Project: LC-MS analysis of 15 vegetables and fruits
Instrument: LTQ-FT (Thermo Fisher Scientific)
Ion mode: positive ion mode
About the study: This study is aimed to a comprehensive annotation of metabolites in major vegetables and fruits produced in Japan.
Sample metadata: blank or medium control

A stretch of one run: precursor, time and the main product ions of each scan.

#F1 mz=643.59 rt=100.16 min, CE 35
221.05 = 99 | 227.14 = 52 | 233.16 = 48 | 236.95 = 52
253.09 = 48 | 308.21 = 270 | 321.16 = 75 | 335.42 = 847
336.47 = 999 | 337.47 = 241 | 341.30 = 62 | 353.11 = 91
355.22 = 106 | 371.12 = 88 | 373.19 = 170 | 391.43 = 51
398.87 = 61 | 469.44 = 53 | 513.53 = 67 | 518.83 = 47
528.17 = 87 | 570.51 = 65 | 583.46 = 100 | 595.05 = 59
608.36 = 53 | 613.11 = 67 | 626.49 = 417 | 627.45 = 228

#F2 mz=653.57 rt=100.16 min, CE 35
186.97 = 64 | 200.96 = 217 | 218.94 = 97 | 229.15 = 49
265.30 = 54 | 285.08 = 50 | 313.13 = 58 | 327.25 = 60
333.17 = 87 | 351.14 = 141 | 355.32 = 115 | 369.03 = 175
371.27 = 92 | 373.36 = 48 | 383.39 = 804 | 385.43 = 80
389.33 = 119 | 401.07 = 206 | 439.05 = 74 | 443.55 = 84
453.28 = 59 | 471.14 = 53 | 595.23 = 50 | 599.74 = 51
617.59 = 72 | 634.61 = 176 | 635.43 = 999 | 636.63 = 85

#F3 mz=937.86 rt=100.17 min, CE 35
415.37 = 174 | 417.25 = 999 | 430.87 = 252 | 433.09 = 210
460.13 = 110 | 465.45 = 71 | 499.48 = 121 | 605.67 = 90
610.26 = 86 | 651.32 = 109 | 653.28 = 74 | 672.49 = 93
685.40 = 105 | 695.37 = 245 | 729.63 = 103 | 765.45 = 74
811.15 = 165 | 819.74 = 109 | 828.32 = 112 | 857.52 = 117
861.88 = 135 | 862.85 = 74 | 884.32 = 97 | 898.59 = 93
899.28 = 112 | 906.01 = 134 | 919.69 = 466 | 937.79 = 787

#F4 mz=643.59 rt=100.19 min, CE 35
221.19 = 47 | 285.41 = 48 | 308.85 = 100 | 309.55 = 69
335.34 = 941 | 336.43 = 999 | 337.52 = 352 | 346.77 = 55
371.16 = 76 | 375.53 = 46 | 393.57 = 48 | 446.68 = 60
459.12 = 50 | 468.50 = 62 | 469.17 = 46 | 549.18 = 93
573.71 = 46 | 577.30 = 110 | 585.49 = 77 | 586.48 = 41
594.67 = 50 | 595.42 = 105 | 598.59 = 161 | 601.39 = 68
608.39 = 142 | 609.36 = 69 | 626.24 = 386 | 627.35 = 123

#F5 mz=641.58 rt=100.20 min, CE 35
247.19 = 69 | 265.18 = 66 | 282.23 = 545 | 283.24 = 416
308.46 = 29 | 310.41 = 41 | 311.23 = 36 | 333.38 = 421
334.71 = 130 | 335.37 = 999 | 336.30 = 89 | 372.23 = 49
379.28 = 32 | 389.31 = 61 | 390.45 = 102 | 391.32 = 156
407.35 = 49 | 408.69 = 186 | 517.46 = 33 | 553.17 = 42
567.03 = 45 | 595.66 = 991 | 598.35 = 33 | 605.51 = 53
613.70 = 77 | 622.36 = 46 | 623.53 = 358 | 624.41 = 61

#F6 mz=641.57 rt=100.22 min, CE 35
203.03 = 34 | 247.19 = 61 | 265.16 = 31 | 282.20 = 456
283.26 = 521 | 308.26 = 82 | 333.43 = 253 | 334.72 = 58
335.42 = 858 | 336.29 = 58 | 371.20 = 35 | 372.30 = 32
389.23 = 62 | 390.33 = 111 | 391.30 = 75 | 392.55 = 29
407.51 = 32 | 459.10 = 47 | 539.22 = 33 | 563.01 = 33
592.40 = 34 | 595.00 = 78 | 595.70 = 999 | 605.55 = 41
613.32 = 105 | 622.62 = 140 | 623.60 = 238 | 624.32 = 50

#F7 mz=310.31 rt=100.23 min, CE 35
94.94 = 39 | 110.94 = 43 | 114.01 = 41 | 123.03 = 41
124.96 = 39 | 128.02 = 37 | 135.09 = 64 | 148.97 = 75
151.06 = 36 | 153.10 = 29 | 156.07 = 53 | 163.08 = 79
177.00 = 48 | 179.13 = 46 | 184.13 = 45 | 191.05 = 29
193.04 = 42 | 198.13 = 72 | 205.13 = 37 | 212.17 = 63
219.23 = 30 | 225.97 = 49 | 240.20 = 72 | 254.23 = 53
268.35 = 36 | 275.28 = 858 | 292.31 = 82 | 293.30 = 999

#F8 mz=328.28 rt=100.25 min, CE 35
229.20 = 20 | 250.91 = 25 | 252.94 = 32 | 271.05 = 22
282.39 = 107 | 283.27 = 999 | 287.67 = 25 | 311.21 = 569

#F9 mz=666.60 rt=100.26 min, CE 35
205.00 = 61 | 223.12 = 101 | 283.18 = 161 | 310.44 = 75
311.23 = 308 | 312.33 = 270 | 333.38 = 72 | 343.27 = 99
357.58 = 57 | 401.19 = 56 | 476.89 = 69 | 567.61 = 55
583.36 = 56 | 601.58 = 228 | 604.78 = 82 | 605.59 = 100
612.95 = 58 | 618.84 = 76 | 619.45 = 178 | 622.45 = 168
632.09 = 80 | 633.29 = 101 | 636.43 = 58 | 637.36 = 81
640.14 = 58 | 649.42 = 215 | 650.47 = 999 | 651.58 = 166

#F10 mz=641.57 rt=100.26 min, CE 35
221.10 = 61 | 247.15 = 34 | 265.18 = 47 | 266.35 = 28
282.20 = 537 | 283.30 = 344 | 310.13 = 31 | 333.45 = 202
334.63 = 85 | 335.38 = 500 | 336.45 = 74 | 371.31 = 48
373.11 = 47 | 374.22 = 29 | 386.94 = 32 | 389.11 = 70
391.17 = 116 | 407.16 = 35 | 408.05 = 92 | 409.07 = 87
574.49 = 60 | 592.36 = 54 | 595.06 = 127 | 595.77 = 999
605.41 = 51 | 613.42 = 84 | 622.82 = 81 | 623.55 = 310

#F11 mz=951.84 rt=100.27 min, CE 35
309.35 = 28 | 431.26 = 70 | 433.01 = 38 | 503.28 = 50
589.46 = 51 | 623.28 = 30 | 650.35 = 21 | 660.28 = 28
671.17 = 31 | 683.29 = 38 | 684.74 = 32 | 697.51 = 157
701.30 = 209 | 907.91 = 33 | 935.09 = 73 | 935.73 = 999
951.90 = 76

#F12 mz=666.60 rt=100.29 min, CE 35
282.25 = 138 | 283.40 = 184 | 310.48 = 113 | 311.26 = 511
312.21 = 94 | 341.36 = 95 | 343.14 = 68 | 372.02 = 91
389.27 = 97 | 407.95 = 62 | 416.10 = 98 | 417.28 = 67
447.16 = 66 | 487.58 = 87 | 498.31 = 81 | 567.62 = 83
583.37 = 50 | 601.17 = 187 | 610.38 = 84 | 618.80 = 76
619.54 = 138 | 622.62 = 138 | 624.38 = 93 | 630.50 = 106
637.11 = 235 | 637.82 = 57 | 649.74 = 118 | 650.73 = 999

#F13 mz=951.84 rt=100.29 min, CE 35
431.00 = 129 | 433.43 = 39 | 447.12 = 30 | 520.83 = 23
599.26 = 24 | 635.13 = 21 | 657.29 = 31 | 663.48 = 25
696.61 = 32 | 697.53 = 177 | 701.26 = 127 | 719.86 = 27
724.55 = 23 | 768.55 = 46 | 807.65 = 25 | 933.67 = 32
935.26 = 162 | 935.89 = 999 | 945.93 = 50 | 951.96 = 25

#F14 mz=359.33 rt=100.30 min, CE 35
118.77 = 45 | 151.05 = 83 | 163.16 = 77 | 195.09 = 122
208.27 = 96 | 233.01 = 95 | 257.08 = 50 | 265.33 = 189
271.26 = 81 | 273.24 = 85 | 276.80 = 100 | 280.75 = 52
282.39 = 101 | 283.13 = 50 | 287.23 = 67 | 287.98 = 54
295.18 = 161 | 299.07 = 49 | 303.39 = 111 | 304.23 = 78
322.88 = 64 | 327.46 = 170 | 328.10 = 999 | 341.24 = 959
342.39 = 88 | 344.10 = 84 | 345.10 = 119 | 359.10 = 130

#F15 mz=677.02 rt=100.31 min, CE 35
207.03 = 131 | 252.37 = 106 | 253.37 = 198 | 301.23 = 141
306.20 = 223 | 323.13 = 133 | 327.29 = 141 | 343.17 = 157
369.51 = 213 | 381.24 = 159 | 383.51 = 215 | 471.44 = 107
472.34 = 130 | 482.93 = 131 | 490.63 = 107 | 549.46 = 270
554.10 = 141 | 567.52 = 192 | 585.18 = 114 | 587.31 = 200
612.97 = 105 | 616.83 = 175 | 631.41 = 280 | 633.40 = 125
640.90 = 259 | 649.52 = 110 | 658.58 = 999 | 659.41 = 363

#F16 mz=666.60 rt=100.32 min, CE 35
247.03 = 374 | 283.15 = 274 | 285.10 = 202 | 310.45 = 329
311.31 = 999 | 312.20 = 230 | 337.44 = 228 | 358.12 = 148
361.27 = 207 | 407.81 = 182 | 415.00 = 194 | 416.34 = 161
440.02 = 186 | 445.37 = 148 | 462.32 = 188 | 601.28 = 192
608.12 = 206 | 618.75 = 430 | 619.38 = 592 | 622.59 = 351
624.37 = 160 | 625.76 = 257 | 626.83 = 210 | 636.05 = 151
637.49 = 152 | 640.58 = 154 | 650.04 = 955 | 650.82 = 860

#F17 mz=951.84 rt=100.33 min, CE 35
309.44 = 31 | 430.80 = 48 | 431.44 = 28 | 432.60 = 31
433.22 = 24 | 503.33 = 23 | 605.07 = 32 | 683.21 = 23
697.73 = 28 | 701.28 = 232 | 917.73 = 29 | 933.77 = 198
935.84 = 999

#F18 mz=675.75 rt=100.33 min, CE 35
325.68 = 92 | 351.31 = 115 | 370.48 = 230 | 371.35 = 100
392.47 = 97 | 413.12 = 138 | 453.00 = 131 | 499.31 = 102
517.28 = 109 | 530.79 = 100 | 535.13 = 150 | 547.30 = 140
570.65 = 90 | 590.17 = 119 | 592.75 = 141 | 615.38 = 256
616.43 = 106 | 626.29 = 104 | 633.83 = 146 | 637.16 = 175
639.24 = 310 | 643.55 = 103 | 644.32 = 193 | 647.03 = 140
656.72 = 145 | 657.44 = 999 | 658.62 = 155 | 675.50 = 171

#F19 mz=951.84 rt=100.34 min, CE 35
335.23 = 66 | 431.16 = 113 | 432.16 = 123 | 433.11 = 79
449.60 = 114 | 452.21 = 46 | 531.71 = 67 | 655.55 = 58
671.61 = 87 | 675.05 = 89 | 685.16 = 126 | 698.81 = 134
699.62 = 101 | 701.76 = 95 | 702.54 = 67 | 703.20 = 135
706.66 = 52 | 737.42 = 41 | 742.66 = 44 | 753.69 = 51
805.37 = 61 | 884.59 = 66 | 908.13 = 55 | 909.93 = 61
917.90 = 46 | 935.58 = 188 | 936.59 = 264 | 937.79 = 999

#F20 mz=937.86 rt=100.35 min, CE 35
309.11 = 96 | 417.13 = 999 | 428.82 = 150 | 431.09 = 432
432.00 = 134 | 432.96 = 68 | 435.07 = 298 | 458.55 = 76
551.64 = 84 | 564.36 = 69 | 574.94 = 73 | 631.29 = 253
655.20 = 69 | 661.54 = 104 | 665.14 = 76 | 677.88 = 124
680.97 = 104 | 682.28 = 97 | 685.58 = 89 | 686.97 = 153
769.90 = 124 | 809.77 = 65 | 837.76 = 61 | 880.00 = 172
893.40 = 151 | 918.97 = 175 | 919.85 = 300 | 922.15 = 89

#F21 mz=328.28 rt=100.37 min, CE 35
249.09 = 20 | 250.16 = 34 | 282.29 = 999 | 310.16 = 416

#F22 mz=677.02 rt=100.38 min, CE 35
308.23 = 66 | 321.41 = 99 | 344.40 = 68 | 357.17 = 77
375.41 = 86 | 390.84 = 86 | 405.41 = 62 | 410.46 = 74
438.25 = 64 | 515.28 = 148 | 546.64 = 98 | 547.32 = 111
550.92 = 106 | 553.87 = 210 | 561.47 = 78 | 573.28 = 162
588.37 = 56 | 589.31 = 103 | 590.47 = 68 | 614.35 = 203
626.64 = 90 | 630.92 = 163 | 632.66 = 105 | 635.44 = 97
640.35 = 495 | 641.43 = 80 | 658.41 = 999 | 659.50 = 346

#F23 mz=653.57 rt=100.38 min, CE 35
191.05 = 124 | 201.06 = 260 | 215.01 = 164 | 243.18 = 96
270.98 = 91 | 282.82 = 124 | 355.59 = 134 | 371.40 = 104
372.26 = 179 | 373.32 = 132 | 383.27 = 717 | 384.31 = 430
389.27 = 153 | 401.22 = 434 | 406.97 = 204 | 440.42 = 178
443.22 = 117 | 483.19 = 88 | 599.69 = 89 | 600.75 = 117
605.27 = 264 | 608.49 = 100 | 619.38 = 109 | 622.44 = 154
635.86 = 180 | 636.48 = 999 | 637.25 = 205 | 637.97 = 88

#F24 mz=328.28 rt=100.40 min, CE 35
228.26 = 25 | 250.18 = 28 | 282.30 = 999 | 310.16 = 420

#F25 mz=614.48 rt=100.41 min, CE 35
221.05 = 30 | 270.86 = 26 | 305.32 = 40 | 306.65 = 52
307.44 = 273 | 308.25 = 25 | 315.10 = 32 | 333.43 = 25
415.25 = 149 | 509.21 = 50 | 545.97 = 24 | 547.01 = 20
553.31 = 27 | 565.28 = 62 | 569.57 = 26 | 579.28 = 32
596.55 = 115 | 597.35 = 999

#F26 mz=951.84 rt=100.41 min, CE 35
310.40 = 26 | 429.33 = 26 | 431.02 = 91 | 432.31 = 89
447.19 = 56 | 447.93 = 36 | 449.23 = 23 | 450.43 = 31
503.27 = 31 | 516.94 = 21 | 525.12 = 45 | 608.69 = 24
679.75 = 36 | 683.25 = 20 | 684.39 = 28 | 688.14 = 49
697.48 = 52 | 701.43 = 79 | 702.62 = 60 | 833.82 = 27
846.66 = 26 | 849.38 = 30 | 873.89 = 21 | 932.42 = 22
934.35 = 66 | 935.24 = 109 | 936.07 = 194 | 936.81 = 999

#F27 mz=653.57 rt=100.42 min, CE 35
201.20 = 114 | 215.02 = 95 | 219.23 = 122 | 229.02 = 83
233.12 = 114 | 262.79 = 76 | 319.35 = 85 | 320.93 = 87
323.18 = 78 | 324.35 = 109 | 359.30 = 92 | 383.28 = 545
384.35 = 197 | 389.35 = 102 | 390.27 = 83 | 401.25 = 263
402.23 = 163 | 440.44 = 121 | 444.39 = 147 | 554.50 = 80
600.57 = 113 | 605.06 = 267 | 612.87 = 99 | 618.26 = 123
623.65 = 99 | 635.71 = 242 | 636.54 = 999 | 637.39 = 113

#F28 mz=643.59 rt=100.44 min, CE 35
248.89 = 32 | 308.29 = 77 | 335.36 = 999 | 336.37 = 317
337.36 = 20 | 371.98 = 27 | 597.50 = 62 | 599.37 = 26
602.09 = 29 | 607.30 = 36 | 608.22 = 28 | 625.58 = 135
643.57 = 31

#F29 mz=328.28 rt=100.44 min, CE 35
228.15 = 29 | 250.18 = 39 | 282.33 = 999 | 310.17 = 472

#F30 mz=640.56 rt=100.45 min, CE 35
213.18 = 29 | 247.21 = 41 | 265.21 = 88 | 282.18 = 999
283.29 = 59 | 308.25 = 35 | 333.40 = 213 | 335.37 = 166
369.26 = 39 | 370.36 = 38 | 371.27 = 139 | 372.24 = 90
387.23 = 57 | 388.64 = 61 | 389.36 = 367 | 390.38 = 251
406.49 = 154 | 407.63 = 186 | 408.31 = 38 | 531.22 = 27
573.34 = 29 | 591.36 = 45 | 594.66 = 857 | 604.97 = 35
611.38 = 143 | 612.50 = 206 | 621.47 = 224 | 622.56 = 601

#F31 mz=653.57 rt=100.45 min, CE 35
201.02 = 137 | 205.11 = 124 | 214.99 = 103 | 216.20 = 114
219.10 = 73 | 265.26 = 73 | 323.32 = 72 | 326.98 = 147
333.24 = 118 | 355.33 = 85 | 383.09 = 389 | 383.91 = 165
384.53 = 114 | 388.82 = 70 | 401.27 = 111 | 406.50 = 85
408.08 = 109 | 419.37 = 104 | 472.21 = 111 | 580.27 = 67
587.15 = 140 | 600.79 = 150 | 605.42 = 218 | 619.46 = 66
630.43 = 79 | 635.94 = 256 | 636.57 = 999 | 637.29 = 197

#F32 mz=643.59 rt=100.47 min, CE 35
282.64 = 21 | 308.42 = 39 | 335.33 = 999 | 336.39 = 328
337.32 = 27 | 371.83 = 28 | 596.95 = 22 | 597.63 = 39
607.66 = 23 | 625.37 = 106

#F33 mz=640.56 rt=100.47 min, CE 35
247.11 = 72 | 265.16 = 82 | 282.18 = 999 | 310.25 = 47
333.43 = 383 | 335.35 = 102 | 369.26 = 70 | 370.60 = 72
371.27 = 143 | 372.27 = 62 | 373.21 = 40 | 387.15 = 36
388.57 = 137 | 389.37 = 264 | 390.26 = 320 | 406.48 = 113
407.27 = 220 | 408.14 = 101 | 563.40 = 44 | 591.19 = 164
594.57 = 985 | 604.35 = 69 | 609.12 = 38 | 611.47 = 158
612.54 = 164 | 621.41 = 196 | 622.49 = 705 | 623.45 = 41

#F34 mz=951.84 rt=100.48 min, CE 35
265.91 = 20 | 359.29 = 29 | 430.97 = 145 | 431.86 = 27
432.94 = 38 | 446.95 = 78 | 449.18 = 46 | 452.14 = 23
472.14 = 28 | 525.27 = 26 | 653.77 = 45 | 683.59 = 26
685.05 = 22 | 697.50 = 46 | 698.88 = 130 | 701.35 = 85
702.49 = 186 | 721.75 = 29 | 743.06 = 28 | 769.17 = 25
874.31 = 23 | 924.01 = 32 | 934.69 = 59 | 935.74 = 325
936.83 = 999

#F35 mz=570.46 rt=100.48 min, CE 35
270.87 = 24 | 314.88 = 29 | 371.14 = 93 | 509.32 = 22
521.43 = 37 | 551.61 = 31 | 553.20 = 999

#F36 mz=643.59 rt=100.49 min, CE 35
254.41 = 121 | 280.91 = 97 | 282.44 = 109 | 335.37 = 553
336.58 = 747 | 337.50 = 717 | 370.21 = 104 | 392.62 = 111
429.34 = 105 | 431.53 = 124 | 434.92 = 191 | 445.31 = 91
459.21 = 202 | 481.21 = 101 | 489.29 = 112 | 558.69 = 129
560.49 = 177 | 571.56 = 104 | 583.12 = 114 | 586.42 = 108
595.91 = 198 | 599.36 = 158 | 600.20 = 182 | 602.94 = 241
609.18 = 733 | 610.12 = 163 | 627.54 = 999 | 628.52 = 193

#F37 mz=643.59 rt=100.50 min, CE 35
308.40 = 28 | 309.50 = 61 | 310.21 = 20 | 335.39 = 999
336.37 = 365 | 389.10 = 23 | 422.19 = 28 | 469.51 = 28
573.30 = 26 | 585.13 = 36 | 594.03 = 27 | 597.87 = 35
625.40 = 141 | 626.31 = 25 | 643.52 = 24

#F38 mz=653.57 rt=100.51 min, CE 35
191.02 = 47 | 201.00 = 148 | 215.01 = 138 | 219.02 = 87
265.13 = 51 | 319.26 = 63 | 323.17 = 95 | 327.20 = 79
333.28 = 56 | 337.07 = 51 | 355.33 = 77 | 369.16 = 111
371.24 = 127 | 383.32 = 554 | 385.30 = 51 | 389.16 = 274
401.38 = 160 | 439.28 = 86 | 471.52 = 58 | 539.20 = 51
593.40 = 73 | 599.52 = 87 | 607.71 = 57 | 617.42 = 91
621.26 = 54 | 634.89 = 556 | 635.57 = 999 | 636.41 = 59

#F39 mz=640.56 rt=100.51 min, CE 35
201.08 = 38 | 247.29 = 75 | 265.23 = 48 | 282.23 = 999
283.39 = 90 | 308.30 = 31 | 311.35 = 71 | 333.46 = 331
335.40 = 127 | 341.28 = 49 | 369.25 = 105 | 370.12 = 44
371.19 = 198 | 372.36 = 160 | 387.36 = 37 | 388.12 = 61
389.23 = 319 | 390.20 = 444 | 406.75 = 267 | 407.81 = 190
430.03 = 33 | 591.44 = 82 | 594.58 = 949 | 604.34 = 42
611.48 = 155 | 612.42 = 158 | 621.48 = 335 | 622.49 = 780

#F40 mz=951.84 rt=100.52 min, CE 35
279.19 = 39 | 310.39 = 41 | 431.03 = 139 | 432.07 = 55
448.19 = 23 | 450.99 = 35 | 473.97 = 23 | 517.47 = 39
601.21 = 40 | 646.42 = 27 | 683.20 = 44 | 698.75 = 23
699.81 = 24 | 701.60 = 64 | 702.56 = 75 | 740.55 = 27
889.57 = 24 | 893.17 = 21 | 908.18 = 75 | 910.58 = 29
933.05 = 29 | 934.61 = 111 | 935.70 = 301 | 936.73 = 999

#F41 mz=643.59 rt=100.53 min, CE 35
238.91 = 43 | 251.93 = 30 | 308.22 = 36 | 311.32 = 57
335.46 = 250 | 336.63 = 395 | 337.84 = 49 | 342.95 = 50
352.16 = 51 | 367.19 = 50 | 372.00 = 78 | 411.89 = 31
453.44 = 48 | 455.49 = 47 | 473.22 = 30 | 474.44 = 30
538.20 = 57 | 557.20 = 53 | 583.53 = 63 | 585.24 = 38
587.42 = 78 | 589.48 = 53 | 596.11 = 41 | 601.68 = 83
609.45 = 77 | 627.39 = 999 | 628.42 = 120 | 629.53 = 73

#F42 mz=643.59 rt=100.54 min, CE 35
249.08 = 84 | 285.09 = 58 | 322.30 = 87 | 327.24 = 80
335.36 = 999 | 336.45 = 979 | 337.43 = 465 | 341.51 = 105
346.96 = 126 | 353.06 = 93 | 356.22 = 66 | 367.06 = 110
411.04 = 72 | 459.17 = 77 | 474.51 = 78 | 488.65 = 70
502.59 = 66 | 528.37 = 67 | 531.16 = 65 | 576.88 = 113
577.76 = 56 | 595.09 = 72 | 599.36 = 156 | 609.27 = 100
612.65 = 60 | 624.62 = 80 | 626.59 = 755 | 627.35 = 248

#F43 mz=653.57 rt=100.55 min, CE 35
200.99 = 135 | 204.94 = 51 | 214.97 = 67 | 264.87 = 72
285.20 = 41 | 333.32 = 69 | 345.14 = 55 | 355.41 = 94
369.14 = 127 | 371.16 = 112 | 383.32 = 322 | 389.33 = 135
401.20 = 215 | 419.13 = 57 | 430.72 = 45 | 439.45 = 63
443.48 = 122 | 453.55 = 65 | 471.34 = 52 | 599.54 = 66
604.60 = 40 | 611.94 = 62 | 617.46 = 40 | 621.36 = 58
625.55 = 53 | 634.73 = 140 | 635.49 = 999 | 636.25 = 42

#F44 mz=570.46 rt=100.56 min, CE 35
177.03 = 20 | 220.76 = 21 | 270.90 = 30 | 314.96 = 20
327.18 = 23 | 371.15 = 144 | 465.30 = 26 | 521.45 = 26
535.02 = 26 | 539.21 = 22 | 551.90 = 36 | 552.75 = 173
553.36 = 999

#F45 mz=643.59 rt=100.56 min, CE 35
235.27 = 118 | 265.99 = 122 | 335.31 = 959 | 336.37 = 626
337.35 = 409 | 347.15 = 121 | 365.21 = 170 | 369.19 = 130
393.25 = 110 | 397.35 = 101 | 435.18 = 145 | 439.29 = 104
448.05 = 199 | 502.49 = 153 | 534.26 = 102 | 536.22 = 115
545.18 = 169 | 571.15 = 161 | 574.62 = 148 | 578.35 = 130
583.67 = 190 | 587.39 = 380 | 599.38 = 199 | 604.20 = 225
609.60 = 559 | 626.91 = 289 | 627.53 = 999 | 628.48 = 284

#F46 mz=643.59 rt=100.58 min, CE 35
264.97 = 75 | 309.45 = 76 | 310.41 = 57 | 323.27 = 62
327.23 = 47 | 328.73 = 50 | 335.36 = 689 | 336.37 = 999
337.41 = 366 | 341.09 = 71 | 351.04 = 66 | 356.09 = 76
363.36 = 50 | 371.09 = 50 | 425.13 = 58 | 448.88 = 60
547.14 = 45 | 556.82 = 61 | 559.80 = 57 | 567.37 = 80
577.27 = 80 | 595.67 = 53 | 602.74 = 57 | 608.39 = 147
612.88 = 52 | 616.29 = 51 | 626.30 = 246 | 627.16 = 282

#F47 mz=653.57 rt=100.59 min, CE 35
201.04 = 150 | 205.08 = 45 | 215.00 = 114 | 265.14 = 95
313.26 = 69 | 323.28 = 88 | 327.35 = 67 | 341.29 = 83
351.24 = 39 | 355.40 = 112 | 369.25 = 149 | 383.26 = 501
385.28 = 63 | 389.23 = 150 | 401.33 = 301 | 406.70 = 91
421.62 = 38 | 439.36 = 125 | 443.16 = 165 | 471.25 = 84
479.03 = 39 | 599.58 = 93 | 604.48 = 63 | 617.49 = 47
621.83 = 40 | 634.66 = 372 | 635.55 = 999 | 636.57 = 107

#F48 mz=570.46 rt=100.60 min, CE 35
270.98 = 21 | 308.99 = 22 | 315.02 = 33 | 353.11 = 28
371.17 = 121 | 539.21 = 34 | 551.51 = 36 | 552.59 = 115
553.24 = 999

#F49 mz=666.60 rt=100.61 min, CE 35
283.32 = 82 | 311.36 = 763 | 312.24 = 101 | 331.36 = 90
370.56 = 106 | 371.23 = 94 | 389.34 = 190 | 397.37 = 90
406.84 = 135 | 417.18 = 165 | 445.11 = 107 | 461.41 = 92
477.29 = 151 | 537.60 = 112 | 591.61 = 136 | 593.23 = 84
600.63 = 124 | 604.14 = 132 | 609.24 = 77 | 613.27 = 87
621.19 = 228 | 623.55 = 107 | 626.31 = 100 | 631.07 = 124
631.85 = 104 | 636.28 = 130 | 649.37 = 999 | 650.45 = 154

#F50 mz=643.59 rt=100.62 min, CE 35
223.01 = 88 | 245.34 = 118 | 308.46 = 213 | 309.34 = 133
323.09 = 125 | 335.39 = 784 | 336.44 = 999 | 337.33 = 608
355.09 = 155 | 371.03 = 322 | 377.25 = 103 | 456.32 = 107
488.34 = 87 | 511.60 = 152 | 523.38 = 120 | 543.30 = 101
549.19 = 85 | 566.09 = 95 | 570.34 = 114 | 577.42 = 156
586.31 = 102 | 594.88 = 165 | 599.11 = 107 | 601.96 = 93
608.21 = 236 | 609.20 = 152 | 626.55 = 627 | 627.55 = 343

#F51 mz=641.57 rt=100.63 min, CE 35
229.28 = 36 | 244.12 = 42 | 282.33 = 431 | 283.36 = 438
308.38 = 100 | 333.32 = 310 | 334.71 = 315 | 335.51 = 934
371.12 = 88 | 372.25 = 60 | 373.28 = 133 | 389.31 = 210
390.52 = 175 | 391.28 = 200 | 407.26 = 39 | 408.21 = 108
409.18 = 102 | 459.17 = 105 | 479.60 = 40 | 506.81 = 39
595.63 = 999 | 605.35 = 91 | 609.94 = 49 | 612.44 = 47
613.59 = 120 | 622.20 = 103 | 623.37 = 610 | 624.38 = 59
